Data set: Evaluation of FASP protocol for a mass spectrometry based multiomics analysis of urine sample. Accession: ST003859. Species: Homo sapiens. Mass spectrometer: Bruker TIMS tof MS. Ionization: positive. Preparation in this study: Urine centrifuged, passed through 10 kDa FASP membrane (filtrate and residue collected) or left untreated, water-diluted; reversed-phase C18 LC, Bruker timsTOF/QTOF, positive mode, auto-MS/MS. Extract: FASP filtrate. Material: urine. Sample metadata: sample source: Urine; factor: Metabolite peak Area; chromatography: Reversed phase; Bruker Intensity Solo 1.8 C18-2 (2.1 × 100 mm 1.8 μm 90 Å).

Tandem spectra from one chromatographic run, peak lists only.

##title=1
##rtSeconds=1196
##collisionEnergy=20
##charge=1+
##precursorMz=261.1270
#Product m/z,rel. int.
141.038,0.03
167.887,0.03
171.038,0.03
177.138,0.03
182.059,0.03
220.101,0.03
261.127,1.00
//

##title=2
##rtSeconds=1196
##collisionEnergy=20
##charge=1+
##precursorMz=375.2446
#Product m/z,rel. int.
46.065,0.02
247.971,0.02
294.365,0.01
300.219,0.01
375.245,1.00
//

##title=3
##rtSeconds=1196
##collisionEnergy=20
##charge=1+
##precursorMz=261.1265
#Product m/z,rel. int.
44.010,0.03
115.913,0.03
125.146,0.03
176.063,0.13
200.197,0.16
242.252,0.03
261.127,1.00
//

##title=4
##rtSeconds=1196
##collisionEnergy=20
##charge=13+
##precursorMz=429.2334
#Product m/z,rel. int.
40.961,0.42
46.064,1.00
63.599,0.07
65.628,0.07
294.312,0.24
298.263,0.10
298.857,0.12
311.292,0.45
324.154,0.08
325.306,0.32
327.315,0.16
338.343,0.28
343.020,0.37
408.358,0.31
624.362,0.07
627.539,0.07
637.858,0.08
700.520,0.07
719.069,0.07
747.834,0.07
765.456,0.07
796.898,0.07
//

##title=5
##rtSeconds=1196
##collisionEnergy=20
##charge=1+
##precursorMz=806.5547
#Product m/z,rel. int.
46.064,0.34
125.128,0.33
146.980,0.80
163.145,0.26
166.913,0.19
345.273,0.18
416.266,0.16
535.089,0.17
575.496,0.23
601.508,0.28
603.519,0.22
623.473,0.20
623.490,0.30
624.394,0.13
625.503,0.29
626.515,0.29
739.519,0.19
746.510,0.13
750.506,0.15
804.538,0.18
804.585,0.14
806.557,1.00
//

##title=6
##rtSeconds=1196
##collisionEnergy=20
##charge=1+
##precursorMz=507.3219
#Product m/z,rel. int.
49.964,0.02
60.041,0.16
68.044,0.02
127.033,0.14
148.923,0.05
168.035,0.14
213.083,0.02
224.054,0.02
225.150,0.11
257.036,0.02
272.020,0.02
281.200,0.02
289.868,0.02
320.093,0.02
355.962,0.02
421.448,0.02
425.076,0.02
498.475,0.02
507.323,1.00
//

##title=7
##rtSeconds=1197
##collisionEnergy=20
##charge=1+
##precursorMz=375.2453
#Product m/z,rel. int.
45.032,0.03
78.984,0.02
226.049,0.02
227.073,0.02
234.831,0.02
249.105,0.01
259.167,0.01
289.139,0.02
375.245,1.00
//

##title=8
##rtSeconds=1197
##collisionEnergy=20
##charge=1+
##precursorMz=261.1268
#Product m/z,rel. int.
75.905,0.03
120.881,0.03
199.868,0.03
214.172,0.03
227.242,0.03
261.127,1.00
//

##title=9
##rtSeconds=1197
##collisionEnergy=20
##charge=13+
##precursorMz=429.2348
#Product m/z,rel. int.
41.848,0.13
43.053,0.78
44.494,0.13
46.065,0.84
49.527,0.13
50.487,0.13
52.706,0.13
71.085,0.68
73.027,1.00
94.042,0.13
111.026,0.52
203.103,0.45
326.304,0.36
360.020,0.81
387.262,0.33
401.334,0.48
431.108,0.29
431.394,0.19
431.581,0.20
431.624,0.20
540.373,0.13
595.320,0.13
//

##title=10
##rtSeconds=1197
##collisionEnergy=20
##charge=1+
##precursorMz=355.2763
#Product m/z,rel. int.
46.065,0.14
52.983,0.03
165.848,0.03
188.101,0.03
198.214,0.03
226.092,0.03
233.256,0.03
253.736,0.03
280.199,0.13
283.836,0.03
285.008,0.03
293.266,0.03
311.306,0.13
314.067,0.03
314.959,0.03
355.276,1.00
//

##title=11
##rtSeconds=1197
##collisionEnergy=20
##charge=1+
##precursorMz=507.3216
#Product m/z,rel. int.
138.821,0.03
149.022,0.11
266.198,0.03
269.929,0.03
273.764,0.03
304.866,0.03
340.167,0.10
348.247,0.06
370.217,0.03
381.178,0.08
385.288,0.08
387.166,0.03
394.215,0.11
415.968,0.03
421.215,0.09
422.219,0.10
447.334,0.08
479.902,0.03
492.233,0.08
507.322,1.00
//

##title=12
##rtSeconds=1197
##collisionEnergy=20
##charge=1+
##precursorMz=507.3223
#Product m/z,rel. int.
58.069,0.17
71.962,0.02
96.015,0.02
116.021,0.02
122.961,0.02
172.112,0.10
231.058,0.02
234.225,0.12
236.158,0.02
276.941,0.02
304.257,0.02
351.045,0.02
421.215,0.09
435.283,0.04
444.867,0.02
452.244,0.02
455.995,0.02
507.320,1.00
//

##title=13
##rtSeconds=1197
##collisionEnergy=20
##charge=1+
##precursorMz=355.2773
#Product m/z,rel. int.
58.064,0.38
67.053,0.20
96.106,0.04
126.124,0.04
188.131,0.04
249.068,0.15
355.277,1.00
//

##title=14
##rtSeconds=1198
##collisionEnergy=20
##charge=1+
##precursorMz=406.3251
#Product m/z,rel. int.
43.936,0.04
51.016,0.04
133.147,0.04
145.962,0.22
156.204,0.04
177.109,0.18
181.199,0.10
192.989,0.04
236.155,0.10
247.921,0.04
266.172,0.09
291.152,0.11
319.297,0.12
360.274,0.11
360.320,0.55
361.317,0.18
364.904,0.18
391.881,0.04
397.132,0.04
406.324,1.00
//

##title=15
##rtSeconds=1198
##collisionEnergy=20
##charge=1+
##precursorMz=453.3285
#Product m/z,rel. int.
123.841,0.06
162.179,0.06
166.990,0.06
187.033,0.68
188.035,0.29
284.228,0.06
296.175,0.13
315.178,0.08
333.897,0.06
336.198,0.06
361.137,0.06
371.264,0.06
405.191,0.06
413.267,0.22
425.076,0.06
453.327,1.00
//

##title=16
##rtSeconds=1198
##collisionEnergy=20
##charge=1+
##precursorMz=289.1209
#Product m/z,rel. int.
45.972,0.07
81.069,0.34
199.176,0.07
224.808,0.07
243.118,0.32
243.133,0.24
289.122,1.00
//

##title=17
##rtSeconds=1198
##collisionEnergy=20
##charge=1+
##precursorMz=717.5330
#Product m/z,rel. int.
137.132,0.19
144.089,0.11
184.070,0.13
221.112,0.11
299.136,0.13
329.204,0.15
347.175,0.13
348.179,0.14
348.689,0.15
349.192,0.14
350.200,0.25
351.210,0.39
351.238,0.19
361.265,0.13
363.282,0.13
369.348,0.17
369.395,0.12
590.131,0.14
715.159,0.11
715.524,0.17
715.562,0.09
717.533,1.00
//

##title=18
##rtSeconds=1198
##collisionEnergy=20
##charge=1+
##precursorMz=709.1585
#Product m/z,rel. int.
46.064,0.24
46.073,0.03
179.142,0.04
215.177,0.03
295.224,0.07
369.346,0.12
439.195,0.05
495.259,0.08
496.262,0.05
664.445,0.04
707.157,0.83
707.481,0.08
709.158,1.00
//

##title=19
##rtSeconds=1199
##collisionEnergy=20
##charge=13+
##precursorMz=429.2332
#Product m/z,rel. int.
40.960,0.57
43.061,0.87
45.871,0.17
48.083,0.17
57.648,0.17
58.064,1.00
60.440,0.17
81.751,0.17
94.090,0.17
94.350,0.17
109.819,0.17
293.084,0.23
297.274,0.96
325.306,0.85
338.337,0.74
339.344,0.68
346.134,0.55
431.295,0.83
431.374,0.43
431.412,0.83
432.283,0.23
661.469,0.19
//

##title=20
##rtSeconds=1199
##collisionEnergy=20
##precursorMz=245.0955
#Product m/z,rel. int.
44.007,0.18
44.899,0.16
54.820,0.16
58.064,0.60
58.086,0.87
59.196,0.16
63.319,0.16
76.074,0.33
84.274,0.16
86.654,0.16
99.835,0.16
110.710,0.16
112.327,0.16
171.692,0.16
197.555,0.16
199.686,0.16
212.171,0.16
227.000,0.16
245.093,1.00
//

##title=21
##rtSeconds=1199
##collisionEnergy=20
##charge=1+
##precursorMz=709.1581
#Product m/z,rel. int.
46.065,0.26
84.087,0.04
147.114,0.03
215.175,0.03
225.056,0.03
295.222,0.06
439.197,0.04
495.260,0.05
663.448,0.08
707.157,1.00
707.485,0.04
709.158,0.92
//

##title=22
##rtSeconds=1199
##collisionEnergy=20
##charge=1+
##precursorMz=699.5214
#Product m/z,rel. int.
132.087,0.07
133.100,0.07
152.106,0.06
174.995,0.06
184.070,0.06
201.162,0.06
266.994,0.15
277.214,0.06
311.249,0.11
317.202,0.28
318.211,0.14
331.181,0.20
331.202,0.06
333.198,0.81
334.203,0.18
335.215,0.18
341.013,0.07
355.071,0.11
371.100,0.22
372.101,0.08
429.072,0.06
699.523,1.00
//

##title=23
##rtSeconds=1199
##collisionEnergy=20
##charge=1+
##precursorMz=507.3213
#Product m/z,rel. int.
81.930,0.03
120.962,0.03
127.938,0.03
182.795,0.03
213.079,0.09
236.235,0.15
242.093,0.10
243.207,0.18
252.715,0.03
261.795,0.03
284.289,0.16
332.818,0.03
343.007,0.08
373.180,0.03
382.089,0.13
387.371,0.03
403.876,0.03
416.173,0.03
421.216,0.14
444.406,0.14
505.418,0.10
507.323,1.00
//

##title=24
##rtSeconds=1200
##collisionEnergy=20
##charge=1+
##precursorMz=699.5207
#Product m/z,rel. int.
73.047,0.06
81.070,0.06
124.123,0.08
135.113,0.08
161.130,0.06
186.140,0.07
217.101,0.08
297.076,0.06
317.203,0.36
331.183,0.29
333.200,0.87
334.203,0.15
335.216,0.09
341.014,0.07
355.066,0.09
369.345,0.08
371.095,0.13
445.103,0.06
690.547,0.08
697.471,0.08
697.950,0.07
699.522,1.00
//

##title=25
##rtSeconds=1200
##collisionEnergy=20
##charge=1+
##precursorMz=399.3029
#Product m/z,rel. int.
43.057,0.36
46.065,0.33
61.948,0.03
67.963,0.03
90.010,0.03
112.100,0.03
161.170,0.03
172.071,0.03
184.168,0.12
227.125,0.15
236.069,0.16
244.842,0.03
273.744,0.03
287.737,0.03
294.181,0.13
304.021,0.03
320.121,0.16
338.343,0.09
340.825,0.03
377.315,0.03
399.302,1.00
//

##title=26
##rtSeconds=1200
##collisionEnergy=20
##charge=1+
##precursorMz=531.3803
#Product m/z,rel. int.
46.066,0.29
47.073,0.11
50.000,0.03
58.014,0.03
87.098,0.12
233.828,0.03
247.199,0.13
276.711,0.03
277.273,0.03
289.120,0.03
384.065,0.03
404.223,0.03
417.030,0.07
420.239,0.07
426.360,0.11
428.056,0.03
433.897,0.03
464.380,0.10
465.391,0.06
529.394,0.04
529.811,0.08
531.376,1.00
//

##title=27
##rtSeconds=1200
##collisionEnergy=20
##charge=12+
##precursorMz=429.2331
#Product m/z,rel. int.
40.960,0.30
46.065,0.99
59.930,0.19
179.138,0.32
231.132,0.61
301.206,0.14
325.303,1.00
327.950,0.13
339.335,0.45
429.234,0.45
431.292,0.52
431.309,0.25
431.353,0.23
431.385,0.39
432.090,0.12
432.294,0.40
432.621,0.21
502.106,0.12
532.844,0.12
534.994,0.12
547.176,0.12
557.066,0.12
//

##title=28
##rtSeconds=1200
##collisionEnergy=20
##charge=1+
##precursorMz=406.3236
#Product m/z,rel. int.
91.051,0.82
135.922,0.18
181.023,0.18
198.055,0.18
226.186,0.18
245.992,0.18
264.262,0.39
266.082,0.22
344.403,0.18
360.322,1.00
360.355,0.24
361.323,0.71
372.155,0.18
406.324,0.78
//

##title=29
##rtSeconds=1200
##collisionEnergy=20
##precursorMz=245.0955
#Product m/z,rel. int.
43.018,0.37
50.989,0.09
58.068,0.57
61.896,0.09
84.926,0.09
85.026,0.33
138.111,0.09
144.100,0.09
158.088,0.09
173.062,0.09
174.205,0.09
199.034,0.09
208.129,0.09
220.978,0.09
222.753,0.09
228.229,0.55
232.949,0.09
245.094,1.00
//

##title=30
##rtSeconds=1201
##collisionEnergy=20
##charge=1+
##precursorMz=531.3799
#Product m/z,rel. int.
43.063,0.03
60.044,0.29
84.896,0.03
87.902,0.03
103.908,0.03
243.742,0.03
245.155,0.03
249.979,0.03
255.167,0.15
286.107,0.14
304.915,0.03
335.893,0.03
339.248,0.03
356.241,0.03
360.204,0.12
381.134,0.15
416.244,0.12
464.381,0.13
464.804,0.05
465.393,0.17
468.871,0.06
531.380,1.00
//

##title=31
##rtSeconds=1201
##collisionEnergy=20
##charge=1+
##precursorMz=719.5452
#Product m/z,rel. int.
59.060,0.31
60.057,0.13
60.078,0.15
133.064,0.10
145.100,0.16
176.063,0.11
184.070,0.13
206.122,0.10
259.157,0.16
318.211,0.11
349.194,0.19
349.227,0.18
351.204,0.29
352.201,0.12
353.224,1.00
439.194,0.11
601.475,0.12
650.442,0.14
677.527,0.11
699.459,0.20
717.535,0.61
719.545,0.80
//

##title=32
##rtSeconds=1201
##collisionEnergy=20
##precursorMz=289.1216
#Product m/z,rel. int.
42.046,0.07
115.903,0.07
143.000,0.07
163.151,0.07
174.820,0.07
187.843,0.07
193.999,0.31
199.065,0.40
203.989,0.32
222.069,0.12
247.214,0.16
289.125,1.00
//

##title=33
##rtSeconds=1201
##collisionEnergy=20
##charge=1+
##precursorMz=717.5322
#Product m/z,rel. int.
133.097,0.13
137.129,0.09
157.097,0.11
195.096,0.16
207.097,0.07
222.116,0.09
225.108,0.10
317.206,0.09
331.180,0.11
333.196,0.07
345.188,0.09
349.192,0.22
349.231,0.15
351.212,0.31
369.347,0.12
556.527,0.07
671.483,0.07
698.168,0.08
715.491,0.24
715.520,0.17
715.546,0.10
717.533,1.00
//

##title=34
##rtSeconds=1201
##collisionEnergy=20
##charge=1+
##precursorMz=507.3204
#Product m/z,rel. int.
63.890,0.02
69.069,0.13
97.924,0.03
121.866,0.02
121.946,0.02
142.059,0.11
185.947,0.02
248.159,0.02
268.794,0.02
270.187,0.07
304.225,0.05
322.208,0.10
348.734,0.02
350.250,0.02
356.151,0.10
366.067,0.02
398.951,0.09
507.322,1.00
//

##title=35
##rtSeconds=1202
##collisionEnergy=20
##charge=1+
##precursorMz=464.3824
#Product m/z,rel. int.
133.082,0.01
156.073,0.01
220.098,0.01
337.155,0.01
418.286,0.01
464.383,1.00
//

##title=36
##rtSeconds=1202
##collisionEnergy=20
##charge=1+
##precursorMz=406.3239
#Product m/z,rel. int.
41.051,0.04
66.990,0.04
88.886,0.04
105.969,0.04
109.875,0.04
119.999,0.04
211.092,0.04
215.241,0.04
226.948,0.26
237.270,0.04
264.260,0.14
343.360,0.04
360.319,0.39
361.320,0.14
363.918,0.15
406.321,1.00
//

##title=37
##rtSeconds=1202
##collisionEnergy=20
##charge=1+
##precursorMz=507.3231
#Product m/z,rel. int.
82.117,0.04
101.906,0.04
157.082,0.14
169.901,0.04
197.984,0.04
198.103,0.04
227.277,0.04
249.105,0.15
282.995,0.04
294.929,0.04
300.349,0.04
328.246,0.04
372.731,0.04
412.389,0.04
412.456,0.04
421.207,0.19
433.694,0.04
433.907,0.14
434.801,0.04
448.333,0.18
505.359,0.12
507.325,1.00
//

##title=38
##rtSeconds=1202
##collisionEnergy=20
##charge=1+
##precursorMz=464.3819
#Product m/z,rel. int.
74.096,0.02
215.084,0.01
223.060,0.01
224.059,0.01
378.195,0.01
441.170,0.01
464.383,1.00
//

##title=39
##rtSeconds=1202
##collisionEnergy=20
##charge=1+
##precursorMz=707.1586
#Product m/z,rel. int.
46.064,0.19
218.195,0.02
277.208,0.01
282.044,0.02
283.046,0.01
335.217,0.02
336.216,0.03
341.016,0.02
341.205,0.02
369.347,0.04
370.350,0.03
372.098,0.02
410.252,0.01
439.196,0.02
495.262,0.03
509.416,0.02
551.322,0.04
607.382,0.01
663.441,0.03
704.556,0.05
705.560,0.15
707.158,1.00
//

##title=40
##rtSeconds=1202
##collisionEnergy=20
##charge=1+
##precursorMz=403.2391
#Product m/z,rel. int.
150.182,0.02
206.857,0.02
208.887,0.02
223.772,0.02
239.124,0.06
247.130,0.02
277.863,0.02
285.348,0.02
309.148,0.02
314.067,0.02
323.138,0.06
333.226,0.08
354.365,0.04
360.316,0.08
380.865,0.02
403.240,1.00
//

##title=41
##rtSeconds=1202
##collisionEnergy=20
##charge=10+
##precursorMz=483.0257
#Product m/z,rel. int.
40.960,0.13
45.034,0.29
125.932,0.11
164.920,0.12
169.993,0.11
243.197,0.12
265.040,0.23
289.972,0.09
309.127,0.11
344.987,0.09
403.071,0.41
413.260,0.10
425.364,0.07
433.399,0.11
464.221,0.13
481.359,0.14
481.377,0.10
483.024,1.00
485.027,0.15
485.343,0.08
485.375,0.10
524.047,0.08
//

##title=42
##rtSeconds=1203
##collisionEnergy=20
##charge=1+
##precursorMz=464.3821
#Product m/z,rel. int.
74.094,0.01
133.886,0.01
199.091,0.01
215.088,0.01
223.061,0.01
255.235,0.01
281.045,0.01
446.407,0.01
464.381,1.00
//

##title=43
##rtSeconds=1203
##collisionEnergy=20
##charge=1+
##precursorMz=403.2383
#Product m/z,rel. int.
129.903,0.02
169.050,0.02
193.993,0.02
224.200,0.02
229.127,0.02
282.213,0.02
305.111,0.07
364.175,0.02
369.222,0.06
385.961,0.02
403.240,1.00
//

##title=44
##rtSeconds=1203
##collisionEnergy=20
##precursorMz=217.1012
#Product m/z,rel. int.
53.960,0.24
80.946,1.00
108.103,0.24
153.139,0.24
168.135,0.24
217.098,0.89
//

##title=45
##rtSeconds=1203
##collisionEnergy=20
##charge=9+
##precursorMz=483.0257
#Product m/z,rel. int.
42.430,0.05
55.053,0.32
142.936,0.29
164.917,0.39
169.997,0.17
183.003,0.34
248.037,0.14
265.041,0.17
267.043,0.21
344.998,0.41
359.204,0.18
377.318,0.16
404.075,0.42
414.261,0.12
481.307,0.13
481.339,0.10
481.394,0.13
483.027,1.00
485.030,0.51
485.210,0.11
485.354,0.19
563.399,0.11
//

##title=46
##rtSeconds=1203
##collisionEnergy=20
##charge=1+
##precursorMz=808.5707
#Product m/z,rel. int.
69.069,0.18
123.115,0.17
146.979,1.00
147.114,0.13
184.081,0.16
189.159,0.18
244.213,0.15
281.133,0.14
314.271,0.21
369.348,0.36
604.521,0.13
624.498,0.20
625.506,0.25
661.542,0.22
687.551,0.16
703.555,0.19
750.502,0.20
806.338,0.16
806.556,0.60
806.591,0.15
806.618,0.16
808.571,0.83
//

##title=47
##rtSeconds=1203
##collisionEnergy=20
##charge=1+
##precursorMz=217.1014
#Product m/z,rel. int.
40.583,0.16
49.410,0.16
56.431,0.16
59.114,0.16
76.945,0.84
77.826,0.16
90.350,0.16
92.596,0.16
100.804,0.16
138.529,0.16
146.752,0.16
166.075,0.16
198.145,1.00
//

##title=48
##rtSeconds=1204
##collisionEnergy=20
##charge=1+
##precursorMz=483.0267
#Product m/z,rel. int.
40.963,0.39
45.032,0.20
126.147,0.06
144.006,0.06
145.183,0.06
164.917,0.45
177.107,0.31
183.003,0.21
193.017,0.20
265.038,0.17
268.865,0.09
283.170,0.32
333.161,0.25
345.003,0.39
346.239,0.07
379.110,0.15
403.069,0.48
413.126,0.24
413.260,0.40
481.360,0.40
481.432,0.31
483.026,1.00
//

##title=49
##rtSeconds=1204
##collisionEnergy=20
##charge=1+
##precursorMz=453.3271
#Product m/z,rel. int.
46.067,0.32
65.094,0.06
115.882,0.06
138.170,0.06
150.861,0.06
151.897,0.06
187.035,1.00
217.108,0.06
227.778,0.06
233.891,0.06
330.162,0.06
337.306,0.17
362.941,0.06
374.776,0.06
385.173,0.48
385.403,0.06
386.687,0.06
387.668,0.06
393.863,0.06
413.133,0.20
427.357,0.06
453.325,0.47
//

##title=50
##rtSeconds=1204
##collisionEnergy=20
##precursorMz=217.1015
#Product m/z,rel. int.
46.988,0.63
68.962,0.15
88.953,0.15
88.987,0.15
217.100,1.00
//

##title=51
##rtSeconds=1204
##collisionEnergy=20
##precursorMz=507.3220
#Product m/z,rel. int.
41.038,0.11
62.084,0.02
90.122,0.02
114.015,0.02
171.061,0.07
217.194,0.07
239.131,0.02
265.319,0.02
305.684,0.02
306.741,0.02
312.235,0.02
316.803,0.02
327.184,0.07
337.225,0.12
345.320,0.02
347.660,0.02
421.215,0.10
433.156,0.05
435.286,0.04
448.341,0.07
474.286,0.08
507.321,1.00
//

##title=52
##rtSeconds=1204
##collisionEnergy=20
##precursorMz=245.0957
#Product m/z,rel. int.
42.498,0.09
59.962,0.09
90.446,0.09
106.199,0.09
129.688,0.09
139.264,0.09
146.172,0.09
150.220,0.09
154.172,0.09
189.085,0.09
194.549,0.09
223.403,0.09
226.217,0.32
245.097,1.00
//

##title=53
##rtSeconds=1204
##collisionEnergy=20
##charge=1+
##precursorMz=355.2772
#Product m/z,rel. int.
59.063,0.27
75.880,0.05
81.970,0.05
100.940,0.05
128.887,0.05
135.001,0.21
182.789,0.05
276.000,0.05
289.224,0.05
291.302,0.05
316.037,0.05
355.276,1.00
//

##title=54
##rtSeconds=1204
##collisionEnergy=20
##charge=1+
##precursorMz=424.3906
#Product m/z,rel. int.
43.054,0.17
43.994,0.16
87.977,0.16
168.915,0.16
180.147,0.04
190.142,0.04
191.127,0.04
196.878,0.04
234.220,0.19
266.285,0.13
316.328,0.04
344.126,0.15
366.319,0.15
406.305,0.04
419.360,0.04
424.391,1.00
//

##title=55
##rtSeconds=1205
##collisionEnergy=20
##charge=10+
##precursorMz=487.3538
#Product m/z,rel. int.
46.064,0.48
47.141,0.04
60.044,0.13
75.024,0.10
158.134,0.14
159.139,0.09
163.149,0.11
176.143,0.15
302.155,0.03
315.172,0.08
380.025,0.08
422.585,0.04
424.392,0.55
425.399,0.04
426.397,0.20
426.431,0.14
442.401,0.23
443.399,0.15
487.351,1.00
489.333,0.08
489.379,0.09
490.359,0.13
//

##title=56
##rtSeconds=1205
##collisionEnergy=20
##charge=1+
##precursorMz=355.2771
#Product m/z,rel. int.
60.043,0.20
86.003,0.12
119.034,0.03
162.124,0.06
176.062,0.17
242.039,0.03
299.038,0.03
352.814,0.03
355.276,1.00
//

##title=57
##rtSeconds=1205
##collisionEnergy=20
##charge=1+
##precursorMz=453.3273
#Product m/z,rel. int.
46.064,0.49
131.012,0.04
153.860,0.04
187.034,0.97
207.782,0.04
229.832,0.04
246.893,0.04
271.092,0.04
278.843,0.04
298.147,0.04
299.174,0.04
340.309,0.24
385.174,0.22
411.173,0.11
413.261,0.53
447.656,0.04
453.327,1.00
//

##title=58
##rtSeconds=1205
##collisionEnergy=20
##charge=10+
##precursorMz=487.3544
#Product m/z,rel. int.
46.070,0.09
57.071,0.24
75.027,0.13
83.084,0.12
122.067,0.17
124.111,0.20
141.109,0.13
158.133,0.41
176.142,0.17
176.180,0.09
237.299,0.07
267.436,0.07
424.392,0.73
425.409,0.14
425.472,0.10
427.394,0.13
442.399,0.68
443.407,0.37
487.357,1.00
489.332,0.20
489.349,0.08
959.615,0.15
//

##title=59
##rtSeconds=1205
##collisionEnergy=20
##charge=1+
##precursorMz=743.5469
#Product m/z,rel. int.
57.031,0.09
57.069,0.08
137.130,0.09
184.073,0.15
191.063,0.08
319.218,0.09
333.197,0.14
357.200,0.08
369.348,0.08
369.382,0.09
370.350,0.12
373.195,0.29
375.210,0.65
376.235,0.09
377.225,0.14
379.201,0.08
491.370,0.08
501.374,0.09
685.433,0.07
686.425,0.09
741.531,0.46
743.549,1.00
//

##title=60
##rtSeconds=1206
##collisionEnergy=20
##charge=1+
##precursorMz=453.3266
#Product m/z,rel. int.
133.082,0.21
150.174,0.04
174.992,0.14
185.130,0.04
187.034,1.00
212.166,0.04
300.061,0.04
307.815,0.04
313.116,0.04
316.954,0.04
348.112,0.04
362.317,0.20
385.042,0.10
385.168,0.13
386.106,0.04
386.177,0.20
415.288,0.12
440.529,0.04
441.935,0.04
448.721,0.04
453.329,0.49
//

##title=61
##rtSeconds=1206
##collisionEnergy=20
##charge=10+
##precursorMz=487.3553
#Product m/z,rel. int.
46.064,0.49
47.068,0.08
138.126,0.11
142.100,0.12
152.141,0.06
158.134,0.31
176.142,0.12
266.280,0.07
315.165,0.09
424.391,1.00
425.391,0.24
426.384,0.21
442.400,0.37
443.327,0.05
443.400,0.23
443.440,0.10
444.406,0.09
487.357,0.74
489.315,0.04
489.417,0.10
//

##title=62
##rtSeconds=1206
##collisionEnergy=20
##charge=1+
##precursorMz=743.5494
#Product m/z,rel. int.
82.945,0.10
95.085,0.15
185.072,0.09
219.202,0.07
229.193,0.07
243.214,0.10
317.201,0.10
355.191,0.10
357.199,0.09
372.180,0.11
373.191,0.22
374.192,0.08
375.208,0.71
377.230,0.07
399.324,0.07
461.314,0.10
669.370,0.08
685.419,0.14
686.538,0.08
736.500,0.07
741.530,0.27
743.547,1.00
//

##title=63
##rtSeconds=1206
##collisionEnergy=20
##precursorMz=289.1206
#Product m/z,rel. int.
49.979,0.03
54.934,0.03
59.071,0.19
65.003,0.03
84.012,0.03
112.077,0.03
128.878,0.03
179.826,0.03
193.993,0.03
203.184,0.03
228.122,0.19
232.024,0.03
249.185,0.06
261.180,0.03
285.268,0.03
289.123,1.00
//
